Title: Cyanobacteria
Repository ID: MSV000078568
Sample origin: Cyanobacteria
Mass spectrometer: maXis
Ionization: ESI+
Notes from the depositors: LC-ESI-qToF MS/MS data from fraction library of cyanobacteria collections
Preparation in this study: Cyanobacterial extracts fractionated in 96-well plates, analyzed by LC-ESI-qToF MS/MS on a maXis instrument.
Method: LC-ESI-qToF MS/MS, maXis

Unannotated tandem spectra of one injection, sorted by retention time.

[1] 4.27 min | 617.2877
140.055 32
163.084 38
170.117 42
209.076 32
235.135 43
242.129 26
244.134 28
265.101 78
267.171 65
280.149 29
283.103 29
336.168 29
354.180 48
365.202 27
436.229 33
507.298 57
592.357 41
617.284 100

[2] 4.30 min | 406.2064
178.066 12
194.062 10
200.062 8
222.103 8
232.075 11
280.128 10
338.156 12
351.683 7
356.165 18
357.176 11
370.176 12
374.175 21
388.193 35
389.190 21
390.206 17
391.217 9
404.181 9
406.204 100

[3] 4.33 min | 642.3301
404.192 2
417.158 2
419.166 2
420.180 2
445.223 2
447.238 3
459.196 2
489.216 3
568.258 7
569.256 5
570.268 11
571.274 5
572.271 2
586.260 2
614.337 2
639.333 3
640.312 66
642.328 100

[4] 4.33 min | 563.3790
157.097 6
220.128 25
226.953 7
235.135 7
238.139 22
253.157 10
263.133 6
280.126 7
300.997 6
328.155 7
333.215 9
348.689 8
366.234 7
375.174 8
387.675 7
482.201 7
529.499 6
563.377 100

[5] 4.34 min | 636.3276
205.096 7
288.178 7
297.146 7
304.679 8
306.168 7
307.124 7
373.157 8
373.196 8
417.157 30
439.244 7
446.240 7
452.770 8
522.270 7
568.018 8
568.255 100
569.263 15
584.249 11
636.322 38

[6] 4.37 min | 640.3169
373.166 1
416.170 1
417.157 4
419.171 1
445.222 1
446.226 1
459.199 1
489.216 2
490.218 1
568.257 13
569.257 5
570.268 5
571.268 2
584.250 1
637.306 2
637.803 1
638.315 1
640.314 100

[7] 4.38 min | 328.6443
150.127 50
180.983 54
187.147 51
205.070 58
212.072 100
212.190 51
225.066 59
234.184 58
237.222 77
239.095 51
244.088 57
253.106 86
254.107 57
275.092 77
288.107 53
289.128 63
301.119 58
313.659 58

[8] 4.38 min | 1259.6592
640.313 100
641.316 44
642.327 87
643.330 34
644.330 11
645.322 3

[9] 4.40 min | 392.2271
107.050 8
137.041 9
138.037 12
140.050 10
152.052 8
153.062 8
161.096 27
162.100 13
166.069 14
180.080 13
195.108 8
280.139 8
342.187 14
360.199 7
374.213 31
375.217 10
376.223 7
392.224 100

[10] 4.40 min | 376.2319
99.025 7
141.067 9
151.036 6
158.098 6
175.061 11
178.062 6
212.051 5
224.044 7
244.128 6
297.177 9
337.131 6
338.150 6
344.204 17
346.134 8
357.157 6
358.218 8
374.211 10
376.231 100

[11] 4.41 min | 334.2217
93.076 7
140.102 6
143.005 7
159.119 7
175.130 7
184.113 6
198.138 6
222.144 6
268.034 8
304.186 8
317.654 9
319.189 6
323.055 6
323.309 7
331.152 7
331.654 7
332.227 8
334.219 100

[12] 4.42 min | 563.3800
154.085 3
168.135 2
170.154 2
198.149 5
220.130 16
221.131 3
235.144 4
236.148 3
238.141 13
239.142 4
253.152 2
266.122 1
333.212 4
349.176 1
351.222 1
366.234 3
367.245 2
563.376 100
